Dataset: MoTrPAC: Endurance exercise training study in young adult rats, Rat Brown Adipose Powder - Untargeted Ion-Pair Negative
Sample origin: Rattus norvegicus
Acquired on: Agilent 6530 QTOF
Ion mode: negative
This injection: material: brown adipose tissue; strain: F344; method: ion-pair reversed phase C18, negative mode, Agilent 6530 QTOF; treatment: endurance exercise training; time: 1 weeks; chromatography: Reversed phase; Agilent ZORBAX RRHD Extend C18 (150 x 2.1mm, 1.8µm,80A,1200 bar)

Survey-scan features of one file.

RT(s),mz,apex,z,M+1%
399,429.155,9.2e3,1,35
399,407.173,7.9e3,-,-
399,323.042,7.8e3,-,-
399,59.015,7.0e3,-,-
399,531.070,5.7e3,-,-
399,505.140,4.7e3,-,-
399,399.027,4.3e3,-,-
399,346.296,4.3e3,-,-
399,132.924,4.3e3,-,-
399,315.097,4.2e3,-,-
399,347.034,4.0e3,-,-
399,561.071,3.4e3,-,-
399,421.010,3.4e3,-,-
399,417.006,2.7e3,-,-
399,553.054,2.7e3,-,-
399,507.075,2.6e3,-,-
399,802.939,2.6e3,-,-
399,442.996,2.5e3,-,-
399,115.921,2.4e3,-,-
399,515.105,2.4e3,-,-
399,537.032,2.3e3,-,-
399,878.930,2.3e3,-,-
400,443.074,9.6e3,-,-
400,130.945,9.3e3,-,-
400,299.006,8.4e3,-,-
400,271.038,8.2e3,-,-
400,141.017,7.6e3,-,-
400,423.015,4.5e3,-,-
400,301.055,4.2e3,-,-
400,307.069,3.9e3,-,-
400,92.929,3.9e3,-,-
400,461.047,3.6e3,-,-
400,449.090,2.9e3,-,-
400,100.935,2.9e3,-,-
400,117.929,2.8e3,-,-
400,392.966,2.6e3,-,-
401,385.051,5.4e3,-,-
401,103.041,5.1e3,-,-
401,1051.950,3.7e3,1,55
401,504.999,2.8e3,-,-
401,514.981,2.5e3,-,-
401,454.967,2.4e3,-,-
402,397.079,8.8e3,-,-
402,421.069,8.4e3,-,-
402,274.992,7.3e3,-,-
402,550.994,7.0e3,-,-
402,290.965,6.1e3,-,-
402,335.013,5.1e3,-,-
402,432.983,5.0e3,-,-
402,283.020,3.7e3,-,-
402,417.013,3.7e3,-,-
402,566.959,2.9e3,-,-
402,346.055,2.5e3,-,-
402,738.975,2.3e3,-,-
402,218.984,2.2e3,-,-
403,713.048,8.1e3,-,-
403,484.959,6.8e3,-,-
403,647.016,6.5e3,-,-
403,641.001,5.8e3,-,-
403,834.994,5.1e3,-,-
403,1013.021,5.0e3,-,-
403,253.049,4.2e3,-,-
403,907.042,4.2e3,-,-
403,529.005,3.7e3,-,-
403,850.970,3.5e3,-,-
403,437.056,3.3e3,-,-
403,178.884,3.3e3,-,-
403,932.972,3.2e3,-,-
403,723.007,2.9e3,-,-
403,1095.019,2.9e3,-,-
403,1126.965,2.4e3,1,46
403,363.033,2.4e3,-,-
403,866.937,2.3e3,-,-
403,308.930,2.2e3,-,-
404,286.948,1.1e4,-,-
404,819.029,1.1e4,1,23
404,268.978,9.9e3,-,-
404,328.996,7.9e3,-,-
404,885.061,6.0e3,-,-
404,656.975,5.4e3,-,-
404,1079.057,5.2e3,-,-
404,1007.008,4.9e3,-,-
404,813.013,4.6e3,-,-
404,288.944,4.4e3,-,-
404,420.923,3.5e3,-,-
404,764.950,3.5e3,-,-
404,1024.979,2.9e3,-,-
404,534.188,2.4e3,-,-
405,398.941,1.2e4,1,12
405,570.954,1.2e4,1,16
405,918.993,1.2e4,1,19
405,1179.019,9.4e3,1,38
405,742.968,7.8e3,1,20
405,925.008,7.2e3,1,28
405,985.024,7.2e3,1,27
405,1185.036,7.1e3,1,33
405,936.963,5.4e3,1,23
405,822.972,4.8e3,-,-
405,994.986,4.4e3,-,-
405,1022.984,4.3e3,-,-
405,1163.053,4.1e3,-,-
405,1194.996,3.9e3,-,-
405,1188.981,3.9e3,-,-
405,468.901,3.7e3,-,-
405,1130.959,3.6e3,1,37
405,1001.004,3.4e3,-,-
405,467.902,3.4e3,-,-
405,840.944,3.1e3,-,-
405,1196.995,2.9e3,-,-
405,570.282,2.8e3,-,-
405,668.931,2.3e3,-,-
405,472.904,2.3e3,-,-
406,1075.038,1.2e4,1,30
406,634.993,1.1e4,-,-
406,746.978,9.5e3,1,20
406,250.973,8.7e3,-,-
406,1112.987,8.3e3,1,31
406,914.982,7.9e3,-,-
406,1108.978,7.5e3,-,-
406,828.989,7.0e3,1,19
406,574.965,5.9e3,-,-
406,470.901,5.7e3,-,-
406,1016.968,5.1e3,1,37
406,592.935,4.4e3,-,-
406,650.958,4.2e3,-,-
406,940.974,3.9e3,-,-
406,458.962,3.5e3,-,-
406,666.058,3.4e3,-,-
406,271.933,3.3e3,-,-
406,1083.987,3.3e3,-,-
406,1119.001,3.0e3,-,-
406,466.905,2.9e3,-,-
406,838.071,2.9e3,-,-
406,1034.944,2.6e3,-,-
406,1105.980,2.5e3,1,105
406,636.937,2.5e3,-,-
407,752.994,4.2e3,-,-
407,1038.948,3.3e3,-,-
407,226.927,2.5e3,-,-
408,502.988,8.2e3,-,-
408,482.103,3.1e3,-,-
408,504.985,3.0e3,-,-
408,580.982,2.5e3,-,-
409,491.032,1.0e4,1,17
409,373.023,9.6e3,-,-
409,435.021,8.7e3,-,-
409,379.039,7.1e3,-,-
409,506.999,6.9e3,-,-
409,313.004,5.1e3,-,-
409,319.017,4.0e3,-,-
409,1024.041,3.4e3,-,-
409,401.025,2.7e3,-,-
410,349.081,9.1e3,-,-
410,305.055,8.0e3,-,-
410,445.051,6.4e3,-,-
410,543.076,6.2e3,-,-
410,395.004,5.7e3,-,-
410,261.029,5.6e3,-,-
410,457.003,5.6e3,-,-
410,439.029,5.3e3,-,-
410,218.981,4.8e3,-,-
410,355.098,4.8e3,-,-
410,352.956,4.7e3,-,-
410,185.044,4.6e3,-,-
410,387.058,4.4e3,-,-
410,611.043,4.4e3,-,-
410,437.017,3.8e3,-,-
410,561.049,3.7e3,-,-
410,513.014,3.1e3,-,-
410,583.030,2.9e3,-,-
410,311.073,2.8e3,-,-
411,273.038,3.8e3,-,-
411,792.043,3.8e3,-,-
411,860.063,2.7e3,-,-
411,536.006,2.5e3,-,-
414,981.020,9.6e3,-,-
414,485.970,8.1e3,-,-
414,629.015,5.5e3,-,-
414,987.036,4.7e3,-,-
414,1040.035,3.7e3,-,-
414,639.043,3.5e3,-,-
414,1134.067,2.4e3,-,-
418,462.033,9.3e3,-,-
418,366.026,8.6e3,-,-
418,259.022,4.7e3,-,-
418,456.016,4.5e3,-,-
418,472.062,3.1e3,-,-
418,365.000,2.9e3,-,-
419,78.960,8.3e3,-,-
419,310.102,7.4e3,-,-
419,110.985,4.9e3,-,-
419,346.297,3.7e3,-,-
419,460.133,3.6e3,-,-
419,482.114,3.4e3,-,-
419,560.006,3.2e3,-,-
419,386.091,2.6e3,-,-
419,484.009,2.4e3,-,-
420,446.097,4.2e3,-,-
420,198.919,3.1e3,-,-
420,392.105,2.2e3,-,-
